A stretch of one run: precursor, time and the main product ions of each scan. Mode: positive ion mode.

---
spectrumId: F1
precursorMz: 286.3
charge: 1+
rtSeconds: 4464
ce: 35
mzs: [268.3]
intensities: [1000]

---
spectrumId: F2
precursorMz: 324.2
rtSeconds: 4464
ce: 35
mzs: [212.0, 268.1]
intensities: [33, 1000]

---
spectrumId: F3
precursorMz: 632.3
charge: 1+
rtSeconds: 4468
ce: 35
mzs: [204.1, 260.0, 295.1, 307.1, 323.2, 349.1, 356.2, 361.3, 382.2, 384.2, 400.1, 416.2, 417.1, 457.3, 485.1, 503.3, 557.4, 614.1]
intensities: [37, 41, 433, 91, 37, 67, 134, 41, 571, 80, 83, 37, 53, 35, 1000, 40, 84, 60]

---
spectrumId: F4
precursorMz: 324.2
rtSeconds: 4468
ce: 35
mzs: [212.1, 268.1]
intensities: [30, 1000]

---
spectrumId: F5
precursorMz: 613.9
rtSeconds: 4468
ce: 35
mzs: [223.2, 263.3, 309.1, 335.5, 339.5, 352.0, 365.4, 383.3, 470.9, 491.0, 525.1, 547.6, 568.0, 577.6, 580.2, 581.2, 595.4, 596.3]
intensities: [100, 105, 115, 115, 106, 101, 117, 112, 89, 101, 125, 131, 147, 153, 91, 124, 1000, 782]

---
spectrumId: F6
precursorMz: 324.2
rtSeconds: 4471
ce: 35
mzs: [212.1, 268.1]
intensities: [31, 1000]

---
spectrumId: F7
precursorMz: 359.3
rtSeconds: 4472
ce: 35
mzs: [247.2, 251.2, 265.2, 269.2, 323.2, 341.2]
intensities: [45, 75, 110, 38, 86, 1000]

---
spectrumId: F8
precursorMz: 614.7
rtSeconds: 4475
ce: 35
mzs: [224.2, 227.4, 315.2, 329.4, 394.3, 417.6, 427.1, 525.4, 557.0, 561.4, 565.0, 568.1, 578.3, 587.2, 596.0, 596.8, 597.4, 605.6]
intensities: [221, 265, 258, 248, 234, 612, 429, 221, 321, 237, 276, 215, 607, 448, 464, 328, 1000, 412]

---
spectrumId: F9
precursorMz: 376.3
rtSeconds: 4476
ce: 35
mzs: [113.1, 213.0, 254.9, 261.2, 285.7, 295.0, 302.1, 305.2, 308.3, 313.2, 319.2, 323.2, 326.5, 335.0, 341.0, 347.9, 358.2, 359.1]
intensities: [99, 118, 92, 115, 165, 161, 107, 156, 128, 463, 139, 126, 95, 138, 425, 110, 1000, 599]

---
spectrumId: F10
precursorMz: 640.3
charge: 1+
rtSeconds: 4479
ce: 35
mzs: [219.1, 220.1, 268.1, 286.0, 304.1, 337.3, 478.2, 556.3, 586.2, 604.1, 622.1]
intensities: [37, 443, 47, 313, 312, 156, 48, 650, 167, 468, 1000]

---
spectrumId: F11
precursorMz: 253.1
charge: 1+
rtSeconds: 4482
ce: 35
mzs: [128.8, 129.9, 151.0, 151.9, 166.0, 168.1, 170.1, 175.9, 180.1, 182.0, 185.1, 205.9, 208.1, 210.0, 218.2, 226.1, 236.1, 239.1]
intensities: [108, 60, 1000, 917, 58, 73, 45, 53, 100, 48, 44, 85, 56, 145, 100, 121, 227, 332]

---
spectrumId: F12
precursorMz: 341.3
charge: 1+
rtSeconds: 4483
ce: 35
mzs: [307.3, 325.2]
intensities: [42, 1000]

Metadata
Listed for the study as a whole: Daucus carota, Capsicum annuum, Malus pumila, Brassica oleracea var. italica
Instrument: LTQ-FT (Thermo Fisher Scientific)
This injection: tissue: root; isolate: KDRI2022_SE62_KP003; organism: Daucus carota
Project: LC-MS analysis of 15 vegetables and fruits
